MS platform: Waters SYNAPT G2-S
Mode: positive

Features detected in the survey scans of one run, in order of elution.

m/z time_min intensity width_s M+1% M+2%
334.132 2.11 4.1e2 18 - -
542.556 2.11 4.0e2 22 - -
725.219 2.11 3.6e2 21 - -
387.132 2.11 3.5e2 12 - -
282.088 2.11 3.2e2 26 - -
475.464 2.11 2.3e2 14 - -
578.652 2.11 2.1e2 11 - -
363.305 2.11 2.1e2 31 - -
209.169 2.12 3.7e2 49 - -
376.095 2.12 2.9e2 16 - -
556.437 2.12 2.5e2 11 - -
389.087 2.12 2.5e2 16 - -
429.312 2.12 2.4e2 13 - -
342.014 2.12 2.2e2 14 - -
306.301 2.14 3.1e2 27 - -
533.336 2.14 3.0e2 13 - -
278.100 2.14 2.8e2 11 - -
277.098 2.14 2.7e2 12 - -
453.202 2.14 2.6e2 14 - -
783.127 2.14 2.4e2 12 - -
706.128 2.16 5.5e2 7 - -
282.046 2.16 3.6e2 14 - -
361.136 2.16 3.3e2 15 - -
289.065 2.16 2.8e2 13 - -
346.342 2.16 2.7e2 19 - -
666.574 2.16 2.7e2 49 - -
334.131 2.16 2.6e2 13 - -
266.995 2.16 2.4e2 25 - -
689.195 2.16 2.2e2 9 - -
430.153 2.16 2.2e2 18 - -
474.457 2.19 5.2e2 23 - -
295.125 2.20 3.1e2 18 - -
148.995 2.20 3.1e2 40 - -
129.100 2.20 2.9e2 39 - -
416.028 2.20 2.4e2 12 - -
613.377 2.20 2.2e2 24 - -
209.150 2.22 4.1e2 33 - -
763.195 2.22 3.5e2 7 - -
691.583 2.22 3.3e2 11 39 -
709.123 2.22 3.2e2 6 - -
530.527 2.22 2.1e2 9 - -
368.419 2.24 4.2e2 27 - -
352.119 2.24 3.0e2 18 - -
763.214 2.24 2.5e2 15 - -
837.214 2.27 3.3e2 7 - -
230.134 2.29 2.6e2 5 - -
332.967 2.29 2.1e2 17 - -
144.926 2.31 2.1e2 20 - -
783.137 2.32 3.8e2 6 33 -
332.303 2.32 3.2e2 10 - -
207.029 2.32 2.6e2 20 - -
538.161 2.32 2.5e2 8 - -
631.105 2.32 2.4e2 19 - -
174.087 2.32 2.3e2 31 - -
306.302 2.34 3.0e2 5 - -
195.182 2.34 2.2e2 17 - -
593.433 2.36 2.6e2 27 - -
552.624 2.37 3.6e2 17 - -
214.250 2.37 3.2e2 43 - -
346.341 2.39 3.3e2 17 - -
615.388 2.39 3.2e2 16 - -
726.216 2.41 2.3e2 17 - -
332.350 2.43 4.8e2 14 - -
176.873 2.43 4.8e2 13 - -
360.382 2.43 3.0e2 8 - -
838.223 2.43 2.3e2 38 - -
502.489 2.45 4.1e2 16 - -
360.332 2.45 3.1e2 14 - -
681.569 2.45 2.5e2 25 - -
707.108 2.47 3.8e2 16 - -
614.174 2.47 2.8e2 26 - -
689.190 2.47 2.8e2 82 - -
570.445 2.49 2.3e2 4 - -
363.367 2.51 5.1e2 8 - -
418.238 2.51 3.6e2 6 - -
531.528 2.51 3.6e2 7 - -
635.402 2.51 3.3e2 15 - -
376.355 2.51 3.2e2 12 - -
221.082 2.51 2.6e2 16 - -
253.223 2.52 3.2e2 6 - -
209.153 2.54 3.2e2 6 - -
327.379 2.54 2.3e2 11 - -
409.177 2.54 2.3e2 16 - -
284.991 2.56 3.2e2 23 - -
708.119 2.56 3.1e2 29 - -
659.470 2.56 2.4e2 15 - -
792.661 2.56 2.2e2 46 - -
155.067 2.56 2.2e2 17 - -
126.020 2.56 2.1e2 9 - -
836.214 2.57 4.2e2 12 - -
365.150 2.57 3.1e2 12 - -
277.102 2.57 2.5e2 37 - -
542.558 2.59 3.3e2 50 - -
613.374 2.59 2.5e2 10 - -
127.074 2.59 2.5e2 23 - -
148.996 2.59 2.3e2 11 - -
154.084 2.61 3.3e2 16 - -
294.170 2.61 2.8e2 20 - -
497.228 2.61 2.3e2 23 - -
367.409 2.63 2.1e2 5 - -
